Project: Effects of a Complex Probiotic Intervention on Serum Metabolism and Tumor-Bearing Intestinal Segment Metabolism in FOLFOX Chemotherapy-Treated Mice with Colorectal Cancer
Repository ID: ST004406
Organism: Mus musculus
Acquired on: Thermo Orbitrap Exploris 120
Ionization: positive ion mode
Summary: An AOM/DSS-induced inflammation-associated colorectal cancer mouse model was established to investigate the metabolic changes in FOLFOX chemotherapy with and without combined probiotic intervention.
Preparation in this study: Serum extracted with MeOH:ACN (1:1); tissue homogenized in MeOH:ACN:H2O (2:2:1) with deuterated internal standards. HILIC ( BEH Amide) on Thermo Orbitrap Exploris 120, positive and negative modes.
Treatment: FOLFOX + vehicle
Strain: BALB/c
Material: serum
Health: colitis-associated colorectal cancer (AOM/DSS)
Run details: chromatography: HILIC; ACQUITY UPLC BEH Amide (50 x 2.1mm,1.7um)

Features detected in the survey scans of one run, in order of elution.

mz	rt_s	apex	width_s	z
526.773	183	8.8e5	3	-
583.890	183	8.7e5	3	-
205.998	183	8.1e5	3	-
630.783	183	7.6e5	3	-
485.913	183	7.4e5	3	-
130.086	183	7.0e5	3	-
493.075	183	6.9e5	3	-
624.750	183	6.1e5	3	-
166.951	183	6.0e5	5	-
510.741	183	5.7e5	4	-
238.913	183	5.6e5	3	-
570.761	183	5.4e5	3	1
274.852	183	5.2e5	4	-
610.720	183	5.1e5	3	-
389.935	183	5.0e5	3	-
376.929	183	5.0e5	5	1
591.052	183	4.8e5	3	-
427.871	183	4.7e5	3	-
808.638	183	4.3e5	3	-
300.121	183	4.2e5	3	-
474.783	183	4.1e5	3	-
140.936	183	3.8e5	3	-
345.926	183	3.7e5	3	-
401.952	183	3.5e5	3	-
552.809	183	3.4e5	3	-
670.719	183	3.3e5	4	-
318.918	183	3.2e5	4	-
356.855	183	3.0e5	4	-
588.860	183	2.9e5	3	-
525.848	183	2.9e5	3	-
650.787	183	2.8e5	3	-
112.896	183	2.7e5	5	-
512.741	183	2.5e5	3	-
572.741	183	2.4e5	4	-
514.871	183	2.3e5	3	-
473.781	183	2.3e5	3	-
416.895	183	2.2e5	3	-
566.708	183	2.0e5	4	-
247.949	183	2.0e5	3	-
532.804	183	2.0e5	3	-
474.906	183	1.7e5	5	-
433.846	183	1.7e5	3	-
291.958	183	1.6e5	3	-
432.792	183	1.6e5	3	-
334.873	183	1.5e5	3	-
634.741	183	1.5e5	4	-
456.831	183	1.5e5	4	-
547.360	183	1.1e5	6	-
178.863	183	1.1e5	4	-
560.724	183	1.1e5	5	-
660.685	183	1.0e5	5	-
552.676	183	1.0e5	4	-
293.858	183	1.0e5	4	-
358.853	183	1.0e5	4	-
494.767	183	8.7e4	4	-
412.764	183	1.2e6	5	-
84.911	183	1.2e6	5	-
414.762	183	5.5e5	5	-
86.909	183	4.9e5	5	-
136.933	183	4.2e5	4	-
474.764	183	2.1e5	4	-
741.531	183	2.1e5	4	1
672.698	183	1.7e5	4	-
796.525	183	1.7e5	5	-
296.927	183	1.6e5	6	-
276.850	183	1.5e5	4	-
534.295	183	1.4e5	6	-
512.719	183	1.4e5	5	-
550.676	183	1.4e5	5	-
222.823	183	1.2e5	2	-
844.526	183	1.2e5	5	-
416.761	183	1.1e5	4	-
318.783	183	1.0e5	6	-
591.387	183	8.7e4	7	-
314.787	184	2.0e6	6	-
323.039	184	1.3e6	3	1
360.995	184	8.5e5	2	-
232.842	184	8.3e5	6	-
316.785	184	7.4e5	6	-
370.754	184	7.0e5	6	-
285.083	184	6.5e5	3	-
156.042	184	5.4e5	4	-
350.896	184	2.9e5	8	-
414.744	184	2.7e5	4	-
234.840	184	2.3e5	6	-
452.699	184	2.2e5	6	-
514.699	184	2.0e5	6	-
476.744	184	1.7e5	6	-
396.790	184	1.5e5	6	-
376.788	184	1.3e5	3	-
195.881	184	1.2e5	7	-
416.742	184	1.1e5	3	-
176.008	184	9.8e4	2	-
333.793	184	8.8e4	4	-
160.901	185	8.9e5	9	-
153.041	185	4.8e5	3	-
415.739	185	1.8e5	4	-
576.698	185	1.8e5	3	-
354.780	185	1.6e5	4	-
162.900	185	1.5e5	8	-
676.655	185	1.4e5	2	-
638.698	185	1.3e5	3	-
516.698	185	1.1e5	3	-
184.133	185	9.3e4	3	-
432.841	185	8.5e4	4	-
277.105	185	8.1e4	5	-
92.037	185	7.9e4	12	-
334.864	185	7.0e4	4	-
321.131	185	6.7e4	4	-
417.737	185	6.5e4	4	-
120.966	185	5.2e4	3	-
102.091	185	1.0e6	7	1
298.813	185	2.7e5	8	-
98.071	185	2.1e5	9	-
78.956	185	1.3e5	6	-
216.868	185	1.2e5	5	-
300.811	185	8.4e4	4	-
436.726	185	6.9e4	4	-
233.079	185	6.9e4	4	-
158.129	185	5.6e4	9	-
174.124	186	1.8e6	4	1
174.113	186	1.4e6	3	-
227.043	186	1.1e6	2	-
293.113	186	6.9e5	5	1
189.087	186	6.9e5	3	-
70.065	186	6.5e5	11	-
188.128	186	4.6e5	9	1
241.155	186	4.4e5	10	-
373.133	186	3.7e5	4	-
130.050	186	1.6e5	3	-
193.962	186	9.4e4	4	-
119.118	186	8.4e4	7	-
84.044	186	7.6e4	13	-
123.055	186	6.1e4	5	-
87.067	186	5.0e4	5	-
141.066	187	1.5e6	6	1
229.155	187	6.5e5	12	1
320.207	187	2.0e5	3	-
199.001	187	1.5e5	13	-
310.176	187	8.7e4	5	-
220.118	187	7.5e4	4	-
117.102	187	6.6e4	9	-
266.054	187	5.4e4	6	-
99.092	188	1.6e5	12	-
213.123	188	1.3e5	5	-
95.060	188	1.2e5	8	-
129.102	188	9.8e4	12	-
100.076	188	9.7e4	12	-
168.077	188	9.3e4	8	-
215.139	188	8.2e4	10	-
142.086	188	8.0e4	9	-
139.098	188	8.0e4	9	-
116.986	188	7.5e4	12	-
125.107	188	6.9e4	12	-
97.040	188	6.9e4	9	-
167.048	188	6.5e4	12	-
200.997	188	5.9e4	11	-
133.079	188	5.3e4	12	-
111.055	189	1.5e6	9	1
74.096	189	7.8e5	12	-
83.060	189	6.9e5	12	1
110.071	189	2.5e5	4	-
108.056	189	1.7e5	12	-
89.071	189	1.5e5	9	-
228.160	189	1.4e5	4	-
125.071	189	1.2e5	12	-
89.035	189	1.0e5	9	-
257.124	189	1.0e5	5	-
180.102	189	9.8e4	4	-
156.077	189	9.6e4	9	-
87.055	189	9.4e4	9	-
151.061	189	8.7e4	12	-
199.999	189	8.0e4	12	-
160.097	189	7.5e4	11	-
169.061	189	7.4e4	10	-
128.082	189	7.0e4	11	-
100.039	189	6.9e4	6	-
158.154	189	6.0e4	12	-
190.098	189	6.0e4	11	-
100.112	189	5.9e4	5	-
242.158	189	5.8e4	12	-
139.123	189	5.4e4	12	-
166.051	189	5.0e4	11	-
162.113	189	1.4e6	3	-
451.211	189	2.8e5	3	-
131.118	189	2.1e5	5	-
197.140	189	1.4e5	12	-
380.256	189	1.4e5	12	-
382.272	189	1.1e5	17	-
227.139	189	7.6e4	3	-
133.061	190	1.6e6	2	-
164.074	190	5.3e5	3	1
147.047	190	4.5e5	3	-
274.274	190	4.0e5	12	1
175.071	190	2.5e5	3	-
85.029	190	2.0e5	3	-
85.027	190	1.9e5	3	-
758.570	190	1.8e5	5	1
703.575	190	1.8e5	8	1
202.119	190	1.6e5	9	-
286.105	190	1.5e5	3	-
786.601	190	1.3e5	6	1
760.583	190	1.2e5	6	1
806.569	190	1.1e5	5	1
496.340	190	1.1e5	8	1
281.090	190	1.1e5	9	-
179.118	190	1.0e5	11	-
445.184	190	9.8e4	11	1
446.136	190	9.7e4	4	-
442.193	190	9.4e4	3	-
402.098	190	8.9e4	5	-
245.149	190	8.9e4	8	-
685.203	190	8.7e4	9	-
570.457	190	8.7e4	9	1
279.093	190	8.5e4	12	-
203.150	190	8.1e4	10	-
526.431	190	7.9e4	9	1
202.180	190	7.8e4	11	-
614.484	190	7.7e4	9	1
172.133	190	7.2e4	3	-
482.405	190	7.0e4	9	-
524.371	190	7.0e4	9	-
612.183	190	5.6e4	11	-
834.601	190	5.5e4	5	-
283.175	190	5.1e4	8	-
813.685	190	5.0e4	8	-
115.050	191	1.6e6	2	-
90.055	191	6.5e5	4	-
294.037	191	5.5e5	3	-
375.098	191	2.3e5	5	1
171.076	191	1.6e5	8	-
246.134	191	1.4e5	8	-
189.160	191	1.3e5	12	-
199.180	191	9.9e4	12	-
290.269	191	7.7e4	11	-
173.071	191	7.7e4	11	-
506.278	191	6.9e4	6	-
584.473	191	6.8e4	9	-
686.202	191	6.5e4	12	-
233.915	191	6.4e4	8	-
658.510	191	6.3e4	9	-
496.421	191	6.3e4	9	-
628.499	191	6.3e4	9	-
228.098	191	6.0e4	9	-
731.606	191	6.0e4	8	-
540.447	191	5.9e4	9	-
100.112	191	5.6e4	6	-
327.078	191	5.5e4	11	-
520.509	191	5.3e4	9	-
391.284	191	5.0e4	12	-
256.081	192	2.4e6	3	1
76.076	192	2.2e6	3	-
85.132	192	1.2e6	4	-
124.039	192	7.1e5	3	-
127.098	192	6.9e5	9	1
101.071	192	4.4e5	9	-
175.119	192	3.9e5	8	-
144.982	192	3.7e5	10	-
112.087	192	3.5e5	12	-
242.114	192	3.0e5	3	-
176.128	192	2.2e5	4	-
75.055	192	1.8e5	10	-
146.980	192	1.6e5	10	-
126.055	192	1.4e5	12	-
106.086	192	1.4e5	11	-
153.088	192	1.2e5	9	-
213.087	192	1.2e5	7	-
225.207	192	1.1e5	12	-
114.055	192	1.1e5	12	-
144.065	192	1.1e5	12	-
122.081	192	1.0e5	8	-
140.118	192	1.0e5	11	-
124.024	192	1.0e5	13	-
81.045	192	9.9e4	6	-
152.071	192	9.6e4	10	-
129.066	192	9.4e4	10	-
216.134	192	9.2e4	10	-
139.061	192	9.1e4	9	-
145.108	192	8.3e4	12	-
99.055	192	8.3e4	12	-
86.060	192	7.6e4	7	-
200.176	192	7.1e4	5	-
269.053	192	6.7e4	9	-
228.196	192	6.7e4	10	-
157.097	192	6.6e4	3	-
165.066	192	6.2e4	9	-
102.055	192	6.0e4	12	-
235.913	192	6.0e4	7	-
192.123	192	5.9e4	7	-
195.123	192	5.8e4	9	-
137.107	192	5.8e4	10	-
120.081	192	5.7e4	10	-
149.071	192	5.6e4	9	-
174.128	192	5.5e4	8	-
304.061	192	5.5e4	10	-
148.097	192	5.3e4	10	-
208.156	192	5.2e4	9	-
130.097	192	1.6e6	12	1
127.050	192	5.2e5	6	-
283.140	192	3.2e5	2	-
97.076	192	3.0e5	12	-
402.158	192	2.1e5	3	-
116.082	192	1.2e5	10	-
214.144	192	1.1e5	3	-
304.176	192	9.8e4	5	-
154.061	192	6.5e4	9	-
161.092	192	5.8e4	7	-
170.129	192	5.1e4	12	-
143.081	193	1.8e6	5	1
372.238	193	2.0e5	4	-
181.037	193	1.3e5	3	-
217.118	193	6.4e4	6	-
159.194	194	1.8e6	3	-
167.244	194	6.7e5	3	-
83.120	194	3.7e5	4	-
123.088	194	2.0e5	3	-
147.113	194	9.4e4	12	-
370.222	194	6.8e4	3	-
188.081	194	6.8e4	4	-
166.086	195	1.2e6	3	-
146.081	195	9.1e5	3	-
196.097	195	8.2e5	3	-
148.043	196	2.6e6	2	-
104.071	196	1.6e6	3	-
117.066	196	5.0e5	2	-
157.083	196	1.0e5	6	-
230.186	196	9.9e4	3	-
85.137	196	8.9e4	4	-
185.092	196	7.7e4	9	-
253.079	196	7.1e4	2	-
88.022	196	6.8e4	12	-
194.118	196	6.4e4	9	-
144.927	196	8.2e5	2	-
284.972	197	1.2e6	9	-
344.984	197	7.3e5	3	-
262.981	197	7.2e5	2	-
850.442	198	2.4e6	2	-
891.443	198	1.9e6	2	-
943.923	198	1.8e6	2	-
135.003	198	7.9e5	9	-
580.972	198	2.3e6	6	-
826.981	198	2.3e6	5	-
1084.969	198	1.0e6	5	-
254.983	198	1.0e6	7	-
909.483	198	1.0e6	3	-
299.009	198	9.4e5	7	-
271.973	198	5.6e5	8	-
301.141	198	5.3e5	11	-
457.007	198	5.1e5	6	-
1142.513	199	3.2e6	3	-
1130.534	199	3.2e6	3	-
638.513	199	3.1e6	4	2
84.669	199	1.4e6	4	-
500.991	199	1.1e6	6	-
664.997	199	9.4e5	5	-
543.982	199	8.6e5	3	-
95.000	199	8.4e5	3	-
146.019	199	6.8e5	8	-
829.003	199	6.7e5	4	-
747.001	199	6.7e5	4	-
87.220	200	3.0e6	5	-
1113.491	200	2.9e6	4	2
1183.516	200	2.5e6	3	-
96.332	200	2.2e6	5	-
111.892	200	2.2e6	3	-
1171.536	200	2.1e6	3	2
1154.494	200	1.9e6	4	-
75.558	200	1.9e6	4	-
72.222	200	1.9e6	4	-
76.777	200	1.7e6	4	-
81.333	200	1.6e6	4	-
105.443	200	1.4e6	4	-
85.889	200	1.2e6	3	-
707.988	200	1.2e6	3	-
584.982	200	1.2e6	4	-
93.781	200	1.2e6	3	-
80.002	200	1.2e6	3	-
90.445	200	1.1e6	3	-
582.995	200	1.0e6	5	-
418.988	200	1.0e6	5	-
830.992	200	1.0e6	3	-
597.511	200	9.9e5	4	-
121.004	200	9.7e5	3	-
72.277	200	5.8e5	3	-
283.014	200	5.6e5	3	-
78.220	200	5.5e5	3	-
76.833	200	4.3e5	3	-
1165.973	200	2.3e6	4	-
128.950	200	1.1e6	8	-
554.999	200	1.1e6	6	-
625.984	200	8.8e5	3	-
91.776	200	6.6e5	4	-
448.978	200	6.3e5	6	-
87.332	200	5.2e5	3	-
920.464	201	3.2e6	6	-
879.462	201	3.1e6	6	-
516.986	201	2.9e6	7	1
1124.969	201	2.8e6	5	2
1002.467	201	2.5e6	5	-
73.553	201	8.2e5	5	-
